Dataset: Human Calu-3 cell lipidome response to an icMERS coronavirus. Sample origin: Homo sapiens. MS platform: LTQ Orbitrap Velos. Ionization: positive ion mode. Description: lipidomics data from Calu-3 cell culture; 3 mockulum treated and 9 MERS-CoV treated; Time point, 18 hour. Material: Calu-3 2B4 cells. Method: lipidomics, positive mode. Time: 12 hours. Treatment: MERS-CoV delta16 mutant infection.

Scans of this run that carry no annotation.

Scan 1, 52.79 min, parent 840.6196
mass, Relative intensity
629.6379, 7
641.6717, 7
653.6829, 14
654.5957, 18
655.6230, 100
699.7508, 3
742.6819, 4
781.7224, 5
782.6591, 65
822.8396, 3
823.6761, 3

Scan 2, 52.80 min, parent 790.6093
mass, Relative intensity
183.9704, 59
309.2162, 2
524.3783, 4
591.6445, 19
603.6560, 4
604.7087, 4
605.5603, 35
649.6308, 8
692.5488, 11
730.6056, 4
731.6415, 3
732.5900, 100
772.6957, 3

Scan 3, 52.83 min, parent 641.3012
mass, Relative intensity
249.2545, 5
267.2451, 76
340.0393, 31
623.4673, 17
624.3552, 100

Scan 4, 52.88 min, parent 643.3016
mass, Relative intensity
167.1892, 2
249.2686, 3
267.1856, 41
268.2133, 19
269.2911, 21
340.0370, 6
341.1060, 10
342.0021, 23
359.4027, 4
624.4716, 7
625.7581, 35
626.4272, 100

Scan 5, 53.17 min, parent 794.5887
mass, Relative intensity
183.9692, 100
184.9586, 9
185.9401, 7
403.2712, 8
606.5930, 6
607.6094, 21
608.5728, 8
609.6378, 33
611.5165, 19
651.5646, 15
652.8159, 7
653.6127, 62
735.3377, 16
776.8043, 10

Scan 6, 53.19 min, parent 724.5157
mass, Relative intensity
266.2798, 2
267.2829, 2
359.3091, 19
360.3320, 30
361.3269, 18
364.3270, 78
365.3056, 100
366.2903, 48
583.6554, 2
705.6288, 9
706.6182, 26

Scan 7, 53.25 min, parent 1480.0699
mass, Relative intensity
720.6517, 66
721.7157, 88
722.6559, 45
734.6873, 8
735.6951, 15
736.6665, 9
758.6681, 70
759.6533, 100
760.6510, 38
772.8931, 8
773.7519, 17
774.6456, 17
942.7343, 9
1421.2074, 11

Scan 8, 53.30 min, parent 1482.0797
mass, Relative intensity
98.9834, 6
124.9999, 9
184.0728, 100
185.0769, 16
186.0776, 13
189.0816, 7
204.1735, 7
433.3050, 6
543.5364, 7
712.7756, 7
783.1600, 7
953.4810, 7
976.5788, 8
1121.7517, 8

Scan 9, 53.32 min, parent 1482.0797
mass, Relative intensity
720.7780, 46
721.7258, 91
722.6383, 71
723.6591, 38
724.7523, 15
738.6909, 19
749.7690, 12
759.7667, 55
760.6770, 100
761.6819, 79
762.5875, 26
792.8380, 17
904.6952, 11
1423.2250, 20

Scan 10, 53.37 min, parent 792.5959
mass, Relative intensity
184.0162, 38
605.6534, 7
606.6586, 11
607.6520, 59
649.6254, 9
650.6445, 35
651.6100, 100

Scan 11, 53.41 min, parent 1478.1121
mass, Relative intensity
720.6140, 85
732.6235, 2
734.6312, 11
746.7423, 3
758.6199, 100
772.6599, 13
903.7875, 4
941.7159, 6
1419.1835, 6

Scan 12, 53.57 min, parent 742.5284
mass, Relative intensity
95.0851, 3
124.9996, 2
146.9816, 17
184.0730, 100
203.1793, 2
313.2732, 10
314.2768, 13
315.2795, 7
537.4868, 10
559.4681, 11
599.5028, 2
600.5055, 4
601.5092, 28
683.4618, 4

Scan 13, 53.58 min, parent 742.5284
mass, Relative intensity
184.0281, 7
559.5692, 3
599.6717, 9
600.7008, 15
601.6063, 100
683.5480, 23

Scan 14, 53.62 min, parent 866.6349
mass, Relative intensity
500.2399, 3
521.8557, 3
649.2832, 5
650.0650, 4
655.5789, 5
656.6605, 31
668.6891, 5
682.6934, 36
684.6249, 7
807.7453, 6
808.6827, 23
809.6926, 100
830.5876, 5
849.5284, 29

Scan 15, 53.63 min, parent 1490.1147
mass, Relative intensity
706.7454, 4
732.6630, 97
746.7493, 16
758.6719, 100
772.6730, 16
784.8025, 5
915.6063, 7
941.6827, 6
1431.1338, 6

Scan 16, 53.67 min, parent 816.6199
mass, Relative intensity
109.1001, 3
122.8932, 3
146.9816, 3
184.0730, 100
201.8599, 3
450.7495, 3
458.7061, 3
515.5502, 4
550.2253, 3
605.5521, 13
631.5639, 23
656.8409, 4
718.4850, 11
812.9894, 3

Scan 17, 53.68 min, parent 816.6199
mass, Relative intensity
184.0412, 5
605.7257, 15
617.7457, 2
629.7027, 3
630.7661, 3
631.6788, 100
675.7178, 10
718.6151, 7
757.6971, 5
758.7284, 10

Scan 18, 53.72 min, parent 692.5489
mass, Relative intensity
184.0332, 100
184.9903, 26
186.0431, 9
450.3925, 3
451.3737, 5

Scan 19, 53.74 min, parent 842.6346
mass, Relative intensity
183.9821, 35
655.6508, 9
656.6945, 17
657.6738, 100
782.6854, 4
783.6140, 7
784.6622, 26

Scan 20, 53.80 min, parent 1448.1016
mass, Relative intensity
690.5928, 80
704.6012, 10
758.6344, 100
772.6207, 13
873.6543, 4
941.6476, 8
1389.0253, 4

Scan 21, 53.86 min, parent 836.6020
mass, Relative intensity
184.0140, 73
185.0196, 19
186.0406, 7
629.7141, 2
651.6409, 100
749.7618, 4
754.6620, 4

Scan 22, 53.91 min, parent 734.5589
mass, Relative intensity
183.9500, 100
184.9504, 26
185.9550, 10

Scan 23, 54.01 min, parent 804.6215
mass, Relative intensity
605.6304, 100
621.5305, 2
649.5650, 21
745.5659, 14
746.6450, 21

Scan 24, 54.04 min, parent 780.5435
mass, Relative intensity
184.0084, 17
597.5961, 16
721.5621, 100

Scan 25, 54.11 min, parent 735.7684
mass, Relative intensity
350.2340, 18
361.2789, 4
368.3904, 96
369.3608, 100
376.2136, 16
387.2737, 8
718.5475, 6

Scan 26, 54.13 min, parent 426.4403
mass, Relative intensity
156.0218, 11
259.2259, 54
265.2934, 9
269.2501, 10
273.3204, 12
298.3559, 21
314.3842, 22
337.3889, 15
367.2582, 19
368.4031, 10
384.3495, 21
408.4850, 100
409.4689, 40
417.9676, 15

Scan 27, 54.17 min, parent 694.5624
mass, Relative intensity
124.9994, 3
184.0730, 100
185.0766, 26
186.0774, 11

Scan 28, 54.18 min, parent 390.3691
mass, Relative intensity
100.0760, 4
292.2987, 53
313.9053, 5
347.2004, 4
357.7772, 5
390.3698, 100

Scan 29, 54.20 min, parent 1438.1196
mass, Relative intensity
690.6010, 9
691.6709, 11
692.5968, 100
706.6049, 12
746.6060, 74
747.6270, 13
748.6804, 3
760.6078, 15
875.6682, 4
929.6676, 12
1379.1233, 5

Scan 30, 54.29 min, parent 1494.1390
mass, Relative intensity
98.9836, 5
124.9995, 10
184.0729, 100
185.0766, 11

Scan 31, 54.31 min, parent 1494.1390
mass, Relative intensity
746.6663, 62
747.6710, 100
748.6520, 45
760.6681, 9
761.6829, 15
762.7096, 8
929.7246, 4
930.7518, 5
931.8390, 3
1435.2726, 5

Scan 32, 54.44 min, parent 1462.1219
mass, Relative intensity
690.6169, 3
716.6215, 99
730.6106, 14
746.6124, 100
760.6749, 18
772.6534, 2
899.6013, 6
929.7129, 8
1403.1093, 5

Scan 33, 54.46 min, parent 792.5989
mass, Relative intensity
184.0099, 34
605.6597, 2
606.6862, 4
607.6669, 15
651.6132, 100

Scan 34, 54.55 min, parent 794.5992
mass, Relative intensity
183.9727, 100
184.9780, 18
185.9953, 4
611.5793, 12
653.6058, 8
735.5399, 69

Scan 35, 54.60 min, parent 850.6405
mass, Relative intensity
262.1008, 3
341.3490, 2
651.6216, 100
652.6718, 3
665.6803, 12
667.5332, 2
729.6009, 6
749.6501, 8
752.6961, 3
763.5522, 3
768.5969, 52
791.7687, 4
792.7403, 6
832.8586, 5

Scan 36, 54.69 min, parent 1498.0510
mass, Relative intensity
690.8494, 6
706.5787, 13
716.6357, 7
732.5999, 93
746.7592, 10
749.5549, 6
766.6290, 100
780.6599, 22
782.6403, 22
792.6674, 10
806.5934, 6
808.4921, 9
915.7153, 6
1439.1528, 15

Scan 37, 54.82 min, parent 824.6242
mass, Relative intensity
183.9855, 42
185.0809, 12
186.0477, 6
464.3954, 10
611.7985, 5
625.6314, 38
639.6348, 100
641.5917, 5
683.7766, 7
742.6218, 11
765.6090, 32
766.7067, 60
806.8127, 15
807.7881, 8

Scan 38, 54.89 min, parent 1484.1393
mass, Relative intensity
692.6039, 3
716.6404, 6
717.6678, 9
718.6123, 100
732.6423, 11
766.6147, 75
767.6129, 10
768.6575, 4
780.6903, 13
792.6471, 4
901.7406, 4
949.6700, 9
1425.1406, 5

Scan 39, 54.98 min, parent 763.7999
mass, Relative intensity
184.0729, 61
185.0765, 17
186.0775, 8
382.4033, 100
388.2912, 3
578.5159, 4
665.4542, 7

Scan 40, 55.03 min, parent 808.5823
mass, Relative intensity
183.9633, 100
624.5494, 6
625.5345, 3
628.6327, 8
646.6591, 2
747.6235, 4
748.5457, 34
749.5338, 16

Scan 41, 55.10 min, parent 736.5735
mass, Relative intensity
124.9996, 3
184.0731, 100
185.0767, 26
186.0774, 10

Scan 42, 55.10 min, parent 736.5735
mass, Relative intensity
184.0162, 100
185.0266, 32
186.0101, 10
378.3036, 4

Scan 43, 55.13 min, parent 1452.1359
mass, Relative intensity
692.6486, 6
718.6587, 100
719.6548, 33
732.7117, 11
733.7748, 5
734.6646, 60
735.6157, 21
748.6680, 13
749.6945, 4
760.6685, 4
917.7043, 8
918.6925, 4
1393.1758, 4
1394.1472, 3

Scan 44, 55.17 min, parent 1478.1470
mass, Relative intensity
717.6803, 5
718.5992, 100
732.6550, 11
734.5870, 18
735.5676, 6
742.6317, 5
743.6219, 7
744.6142, 25
760.6115, 68
761.6105, 4
774.6212, 14
901.5968, 4
943.6334, 9
1419.1422, 6

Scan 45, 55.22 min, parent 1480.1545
mass, Relative intensity
718.6373, 87
719.6625, 100
720.6499, 44
733.6964, 12
734.6223, 17
735.7277, 11
744.6539, 12
745.6796, 22
746.7145, 15
760.7009, 58
761.6470, 73
762.6309, 37
775.7236, 16
1421.2644, 11

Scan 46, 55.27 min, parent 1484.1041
mass, Relative intensity
692.6646, 11
717.9167, 18
718.5968, 91
726.7026, 19
741.7256, 8
742.6531, 72
744.6984, 76
756.9412, 23
768.1055, 6
768.7977, 100
769.6713, 17
782.6574, 48
951.8024, 16
1205.9294, 9

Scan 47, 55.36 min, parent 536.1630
mass, Relative intensity
147.0654, 15
149.0446, 45
167.0551, 5
221.0840, 13
223.0634, 10
239.0946, 4
281.0507, 100
299.0612, 63
326.9653, 13
341.0171, 16
344.9759, 15
355.0695, 3
359.0281, 10
415.0363, 50

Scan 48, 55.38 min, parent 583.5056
mass, Relative intensity
201.0789, 5
203.0851, 8
267.1739, 6
269.1951, 22
277.3130, 10
279.2328, 100
285.2154, 16
287.2145, 6
425.5068, 7
491.5631, 19
509.5892, 8
527.3910, 8
547.4938, 6
565.5765, 30

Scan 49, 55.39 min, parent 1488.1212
mass, Relative intensity
718.6694, 9
719.9521, 8
728.9441, 7
743.6150, 9
744.6922, 100
745.7416, 5
746.8259, 4
757.2828, 10
758.7705, 13
760.7134, 12
782.7422, 5
927.9285, 4
928.6779, 7
1429.3134, 6

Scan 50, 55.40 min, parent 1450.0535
mass, Relative intensity
361.3082, 10
364.2456, 37
365.2376, 21
690.6312, 40
706.6264, 11
724.5024, 51
725.5747, 100
726.6318, 44
744.7411, 15
760.7589, 41
943.7697, 13
946.8848, 15
947.8246, 18
948.8718, 13

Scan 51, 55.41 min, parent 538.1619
mass, Relative intensity
147.0654, 27
149.0446, 76
151.0415, 21
221.0836, 18
281.0507, 91
282.0513, 41
283.0478, 100
299.0612, 55
300.0615, 28
301.0585, 65
328.9628, 15
343.0152, 22
346.9726, 20
417.0342, 84

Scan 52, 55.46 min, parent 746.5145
mass, Relative intensity
120.9659, 5
164.0080, 13
184.0729, 100
185.0766, 11
186.0772, 4
279.2672, 3
386.2425, 2
463.2213, 5
583.5086, 3
605.4891, 14
703.4664, 33
746.5050, 9

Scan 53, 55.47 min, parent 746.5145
mass, Relative intensity
184.0238, 59
184.9828, 9
186.0731, 3
386.2800, 9
463.3091, 2
481.3224, 5
605.6163, 14
623.6336, 9
703.5911, 100
704.1996, 3

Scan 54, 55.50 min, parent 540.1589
mass, Relative intensity
149.0446, 43
151.0413, 39
281.0508, 30
282.0512, 29
283.0480, 100
284.0481, 34
285.0456, 39
300.0612, 18
301.0585, 67
302.0592, 20
303.0553, 26
417.0339, 21
418.0339, 21
419.0318, 70

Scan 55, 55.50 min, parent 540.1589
mass, Relative intensity
282.0614, 3
283.0678, 10
284.0159, 4
285.0352, 5
506.1708, 3
507.1598, 37
522.5133, 12
523.2070, 100

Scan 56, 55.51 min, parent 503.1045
mass, Relative intensity
147.0654, 34
149.0446, 100
167.0552, 12
221.0841, 23
239.0945, 7
281.0508, 84
299.0613, 54
324.9856, 4
326.9655, 32
341.0172, 16
344.9760, 41
359.0282, 11
399.0059, 3
415.0362, 13

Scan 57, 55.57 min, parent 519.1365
mass, Relative intensity
147.0653, 22
149.0445, 69
167.0554, 9
221.0856, 15
225.0421, 9
239.0957, 6
248.9826, 7
280.9009, 7
281.0506, 100
299.0609, 75
326.9655, 17
343.9084, 6
344.9764, 25
422.6715, 6

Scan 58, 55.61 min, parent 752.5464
mass, Relative intensity
361.3052, 8
362.2930, 13
363.3123, 7
364.2840, 76
365.2846, 100
366.2927, 51
387.3146, 24
388.3020, 51
389.3196, 35
390.3043, 32
391.3109, 49
392.2971, 29
733.6667, 5
734.6109, 52

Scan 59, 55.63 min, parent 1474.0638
mass, Relative intensity
361.4056, 48
364.4258, 63
387.4605, 19
724.6215, 74
744.6962, 12
749.3848, 4
750.6593, 100
770.7698, 24
951.7235, 14
972.9586, 9
989.9052, 21
1112.9146, 20

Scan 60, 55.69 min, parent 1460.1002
mass, Relative intensity
690.7625, 23
692.6966, 5
718.6647, 100
730.6926, 28
742.5787, 41
744.8695, 32
756.7900, 24
1441.9542, 15

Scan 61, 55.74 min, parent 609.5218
mass, Relative intensity
185.1252, 6
203.2455, 5
269.2336, 12
277.2252, 7
279.2439, 100
285.3262, 7
287.2766, 6
305.3127, 22
311.2559, 7
355.1774, 10
517.5950, 10
535.4999, 7
573.5692, 5
591.5799, 45

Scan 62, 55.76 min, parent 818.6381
mass, Relative intensity
184.0271, 100
552.4207, 4
633.6415, 22
677.6553, 10
720.7007, 2
758.7847, 3
759.6437, 24
760.6776, 46
800.7450, 3

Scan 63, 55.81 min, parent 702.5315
mass, Relative intensity
337.2979, 14
338.2678, 22
339.2505, 16
364.2828, 69
365.2404, 100
366.2496, 59
561.5588, 8
683.6006, 2
684.5880, 28

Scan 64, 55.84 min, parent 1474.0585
mass, Relative intensity
690.7167, 3
707.8288, 3
716.7289, 88
730.7371, 11
734.7894, 3
758.8462, 4
759.9531, 3
760.7509, 100
770.8293, 3
774.7318, 17
786.8090, 11
899.7563, 6
943.7972, 7
1417.3264, 7

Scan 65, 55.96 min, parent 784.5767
mass, Relative intensity
184.0202, 10
599.5845, 2
600.6126, 15
601.6078, 6
723.6763, 9
724.6578, 100
725.5824, 44

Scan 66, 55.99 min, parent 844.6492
mass, Relative intensity
184.0502, 10
506.5823, 3
639.4875, 2
657.9772, 2
658.7062, 3
659.6884, 23
661.7374, 8
703.5940, 4
757.4078, 4
784.6956, 16
785.6255, 81
786.6450, 100
787.3541, 3
826.6736, 6

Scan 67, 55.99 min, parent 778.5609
mass, Relative intensity
146.9813, 8
184.0732, 25
292.3018, 7
293.3013, 7
387.2885, 45
388.2920, 100
389.2957, 63
390.2746, 11
391.2788, 18
392.2831, 11
505.1680, 5
673.7531, 5
719.4971, 14
757.4162, 5

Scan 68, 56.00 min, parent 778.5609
mass, Relative intensity
387.2983, 21
388.3024, 38
389.3055, 25
390.2955, 77
391.2776, 100
392.2588, 53
637.6169, 3
719.5922, 4
759.6010, 8
760.5970, 33

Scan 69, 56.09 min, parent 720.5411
mass, Relative intensity
184.0730, 100
185.0764, 15
186.0773, 6
577.5166, 2
578.5190, 3
579.5251, 30

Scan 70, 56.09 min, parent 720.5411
mass, Relative intensity
184.0246, 7
577.6381, 11
578.6713, 21
579.5986, 100

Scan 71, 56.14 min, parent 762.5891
mass, Relative intensity
183.9891, 100
184.9601, 27
185.9832, 10
378.2956, 4

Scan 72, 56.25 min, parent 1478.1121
mass, Relative intensity
692.5585, 44
716.6666, 5
717.6647, 9
718.6008, 100
732.7068, 19
734.7103, 6
744.7322, 8
760.6740, 72
761.6042, 10
774.7310, 18
786.7006, 30
800.6959, 9
901.7653, 7
943.5593, 6

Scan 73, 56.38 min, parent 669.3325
mass, Relative intensity
277.2214, 8
295.2196, 78
339.9927, 29
649.9662, 3
652.1598, 100

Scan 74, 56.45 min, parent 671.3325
mass, Relative intensity
277.2690, 4
278.3391, 3
295.2513, 49
297.3105, 26
340.1113, 9
341.1447, 7
341.9747, 21
652.4109, 4
653.5240, 19
654.3807, 100

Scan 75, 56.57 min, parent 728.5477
mass, Relative intensity
95.0852, 4
109.1010, 2
266.2843, 5
267.2867, 4
337.2746, 2
338.2761, 4
363.2890, 52
364.2917, 100
365.2943, 68
366.2667, 8
710.5384, 2

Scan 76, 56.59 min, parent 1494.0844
mass, Relative intensity
732.6539, 35
733.6718, 45
734.6423, 84
746.6191, 6
747.5455, 7
748.6769, 16
760.6076, 100
761.6406, 44
762.6896, 11
774.7268, 23
917.6909, 8
943.7742, 8
944.6584, 8
1435.2180, 7

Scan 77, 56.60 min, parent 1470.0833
mass, Relative intensity
364.3904, 18
577.7764, 8
603.7161, 100
604.7767, 83
720.7144, 9
726.7489, 47
727.7430, 32
736.8845, 9
744.6827, 67
745.7034, 80
752.8732, 10
783.2827, 8
967.9418, 25
1189.0654, 11

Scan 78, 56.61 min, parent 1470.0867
mass, Relative intensity
361.3914, 6
363.4467, 6
364.2883, 8
603.6531, 100
702.9240, 4
726.0897, 29
726.7286, 20
734.7453, 18
735.7334, 9
744.6730, 52
794.5785, 5
966.9646, 18
968.0131, 6
1410.4956, 7

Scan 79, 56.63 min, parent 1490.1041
mass, Relative intensity
603.6914, 19
604.6754, 70
704.7334, 27
720.7367, 32
730.6179, 78
732.7659, 29
744.8062, 34
745.7086, 55
746.6986, 51
758.8473, 23
760.6887, 100
786.7535, 40
969.6163, 23
970.7802, 20

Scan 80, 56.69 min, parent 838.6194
mass, Relative intensity
183.9932, 100
184.9895, 24
186.0011, 9
653.6133, 18

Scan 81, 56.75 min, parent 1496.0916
mass, Relative intensity
628.6946, 17
727.8092, 13
733.6437, 30
734.6438, 54
735.6132, 100
736.5981, 29
749.7070, 14
752.6140, 15
760.6835, 50
761.6816, 73
762.6791, 51
769.7186, 19
944.7888, 14
1437.2194, 30

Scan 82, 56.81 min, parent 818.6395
mass, Relative intensity
183.9714, 48
552.4485, 4
619.7204, 8
633.7132, 100
635.5804, 3
677.6381, 71
720.6626, 3
758.7288, 6
759.6668, 81
760.6613, 22
774.8303, 2
775.7135, 6
800.5204, 2

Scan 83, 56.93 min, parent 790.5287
mass, Relative intensity
183.9570, 21
184.9736, 7
185.9947, 6
605.6075, 89
649.5726, 100
667.5560, 7
731.5494, 6
747.5322, 96

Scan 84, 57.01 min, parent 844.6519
mass, Relative intensity
184.0936, 3
633.7458, 2
659.6515, 100
703.7122, 11
746.6129, 3
785.6429, 11
786.6860, 45
826.9884, 3

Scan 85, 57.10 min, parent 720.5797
mass, Relative intensity
184.0214, 100
184.9576, 21
185.9466, 3
478.3461, 4
479.3651, 7
480.3870, 2

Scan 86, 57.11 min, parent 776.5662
mass, Relative intensity
184.0123, 59
185.0076, 13
186.0554, 4
364.2937, 3
387.3221, 27
390.3184, 100
392.3916, 5
416.3215, 3
418.3407, 7
577.6614, 3
591.6499, 10
635.7050, 4
758.6785, 13

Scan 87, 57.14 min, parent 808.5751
mass, Relative intensity
146.9817, 25
184.0731, 100
603.5342, 14
625.5157, 46
749.5080, 28
808.5823, 17

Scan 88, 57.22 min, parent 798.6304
mass, Relative intensity
183.9804, 63
184.9717, 13
185.9804, 3
613.5955, 3
614.5768, 15
615.5667, 7
657.6360, 3
737.6088, 10
738.5831, 100
739.5436, 54
755.5302, 9

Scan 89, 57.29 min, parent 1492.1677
mass, Relative intensity
718.6781, 87
719.6663, 43
732.7319, 13
733.7216, 7
744.7018, 4
748.6780, 5
774.7070, 100
775.7069, 53
788.6851, 18
789.7338, 9
901.8254, 5
957.8129, 7
958.7427, 6
1434.1995, 6

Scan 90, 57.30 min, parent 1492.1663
mass, Relative intensity
718.6544, 93
732.7130, 15
744.6945, 6
745.7418, 5
746.7083, 5
747.7064, 3
748.7013, 5
774.7009, 100
788.7186, 16
901.7007, 5
957.7611, 8
1433.2170, 5

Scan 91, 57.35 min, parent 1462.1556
mass, Relative intensity
718.6559, 88
732.6609, 14
744.6881, 100
758.7284, 14
901.7856, 7
927.7343, 6
1403.2510, 6
